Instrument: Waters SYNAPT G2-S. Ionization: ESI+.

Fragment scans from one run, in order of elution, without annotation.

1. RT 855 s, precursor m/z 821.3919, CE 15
mass/charge;INTENSITY
110.071;0.42
120.080;0.45
129.102;1.00
136.074;0.34
155.080;0.24
159.091;0.24
195.113;0.25
235.119;0.29
379.664;0.32
594.900;0.30
640.733;0.20
684.036;0.30
698.493;0.28
703.068;0.21
712.359;0.20
724.633;0.25
755.576;0.27
755.646;0.22
760.375;0.19
777.039;0.23
783.825;0.20
796.160;0.24
806.383;0.22
808.141;0.23
811.895;0.22
813.789;0.22
814.457;0.31
815.186;0.20

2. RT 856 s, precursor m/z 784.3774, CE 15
mass/charge;INTENSITY
110.071;0.81
120.082;1.00
129.101;0.85
130.050;0.65
136.072;0.45
159.095;0.68
184.072;0.56
240.131;0.41
632.323;0.41
635.493;0.42
639.760;0.56
702.525;0.61
709.376;0.43
712.344;0.40
714.352;0.40
725.401;0.39
729.717;0.45
742.685;0.42
750.873;0.45
751.276;0.39
766.257;0.38
770.230;0.38
771.742;0.60
772.808;0.43
775.405;0.91
776.423;0.61
781.374;0.67
781.907;0.40

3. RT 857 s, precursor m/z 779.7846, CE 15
mass/charge;INTENSITY
110.071;0.74
115.086;0.40
116.072;0.54
120.081;0.70
129.103;1.00
136.074;0.50
147.077;0.39
183.151;0.38
579.963;0.49
593.345;0.42
618.041;0.39
660.174;0.41
666.671;0.40
672.808;0.40
706.346;0.67
725.128;0.55
726.729;0.42
727.311;0.51
728.168;0.62
735.849;0.52
741.289;0.58
749.512;0.71
751.109;0.39
760.528;0.38
765.372;0.42
770.034;0.47
773.412;0.47
774.417;0.54

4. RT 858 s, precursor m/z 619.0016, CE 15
mass/charge;INTENSITY
102.930;0.32
103.016;0.38
107.861;0.32
111.898;0.47
126.990;0.36
132.031;0.68
139.838;0.39
148.096;0.36
148.847;0.40
158.918;0.59
159.945;0.32
177.018;0.34
185.216;0.57
186.910;0.41
191.828;0.74
201.210;0.42
204.034;0.51
219.837;0.52
239.297;0.66
261.134;0.51
286.878;0.40
328.263;0.44
400.903;0.36
578.310;0.33
582.929;0.33
585.746;0.34
595.043;0.50
619.007;1.00

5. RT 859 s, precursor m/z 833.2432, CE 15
mass/charge;INTENSITY
110.072;0.60
126.054;0.23
129.103;0.70
147.066;0.54
207.033;0.41
221.082;0.88
222.086;0.32
235.116;0.25
267.000;0.59
281.049;0.84
282.046;0.33
283.050;0.36
343.011;0.27
355.068;1.00
355.079;0.28
356.075;0.47
357.071;0.29
562.745;0.30
670.336;0.27
775.182;0.26
797.421;0.24
807.008;0.24
807.503;0.43
816.525;0.25
818.114;0.57
820.549;0.43
821.109;0.28
833.253;0.24

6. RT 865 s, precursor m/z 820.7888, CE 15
mass/charge;INTENSITY
110.070;0.77
120.079;0.41
129.102;1.00
136.076;0.68
167.088;0.39
169.099;0.70
185.091;0.67
256.130;0.32
582.227;0.32
638.312;0.30
705.041;0.36
718.332;0.36
733.515;0.35
744.013;0.31
749.398;0.34
766.795;0.29
767.789;0.28
782.923;0.29
784.342;0.31
786.265;0.49
793.166;0.28
796.620;0.56
796.887;0.30
800.980;0.32
806.158;0.46
811.312;0.31
812.262;0.28
815.575;0.28

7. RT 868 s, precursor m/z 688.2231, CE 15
mass/charge;INTENSITY
305.085;0.08
347.093;0.09
407.114;0.07
467.135;1.00
468.136;0.12
468.147;0.04
527.154;0.03
568.183;0.13
688.223;0.49

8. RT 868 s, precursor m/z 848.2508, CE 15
mass/charge;INTENSITY
110.072;0.68
120.081;0.34
129.067;0.31
129.102;0.59
136.075;0.58
143.118;0.35
181.060;0.38
344.259;0.40
646.310;0.32
710.600;0.34
724.321;0.32
757.329;0.34
774.020;0.43
781.820;0.32
785.938;0.39
805.856;0.45
805.890;0.38
819.143;0.70
819.683;0.35
821.547;0.52
835.088;0.34
835.445;0.35
836.898;0.49
840.164;0.41
841.734;0.43
844.483;1.00
845.235;0.32
845.572;0.51

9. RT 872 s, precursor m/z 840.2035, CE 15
mass/charge;INTENSITY
110.069;0.62
110.074;0.63
120.080;0.60
129.102;1.00
130.050;0.39
136.075;0.69
201.124;0.35
226.155;0.34
694.104;0.39
705.140;0.36
711.864;0.50
723.687;0.40
724.201;0.38
777.965;0.59
783.610;0.55
786.173;0.40
795.169;0.36
801.386;0.35
802.156;0.42
805.466;0.75
807.884;0.67
819.085;0.38
826.145;0.46
832.263;0.36
833.417;0.50
833.675;0.80
834.632;0.34
836.376;0.34

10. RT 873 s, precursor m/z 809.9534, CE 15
mass/charge;INTENSITY
110.072;1.00
120.083;0.87
129.101;0.81
130.050;0.46
136.076;0.96
153.066;0.33
198.126;0.43
199.073;0.33
235.116;0.39
424.727;0.34
633.685;0.45
695.553;0.35
713.626;0.45
714.572;0.57
716.079;0.54
722.593;0.36
760.992;0.47
769.115;0.62
774.782;0.34
794.105;0.35
795.630;0.33
797.014;0.43
797.755;0.57
798.173;0.34
805.906;0.37
806.346;0.45
807.961;0.50
808.424;0.35

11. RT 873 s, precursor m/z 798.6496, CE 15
mass/charge;INTENSITY
110.071;0.87
120.081;0.33
129.104;1.00
136.075;0.54
152.084;0.40
169.135;0.33
186.122;0.33
235.114;0.49
249.097;0.42
589.512;0.42
600.825;0.47
650.983;0.55
674.693;0.40
698.343;0.40
700.701;0.56
705.128;0.45
716.379;0.35
717.342;0.38
719.337;0.40
725.888;0.66
726.030;0.43
738.273;0.67
741.365;0.35
749.065;0.47
757.623;0.51
771.565;0.84
775.669;0.34
775.726;0.37

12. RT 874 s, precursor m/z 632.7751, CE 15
mass/charge;INTENSITY
104.051;0.17
116.069;0.18
128.070;0.27
136.076;0.18
157.060;0.22
167.042;0.18
228.131;0.17
233.001;0.21
251.066;0.41
278.075;0.21
279.063;0.36
303.105;0.19
317.026;0.35
362.038;0.43
377.043;0.35
377.052;0.26
378.056;0.19
449.074;0.19
483.213;0.19
504.274;0.25
506.092;1.00
506.104;0.28
507.094;0.28
588.652;0.26
593.321;0.38
605.591;0.20
624.766;0.25
632.784;0.17
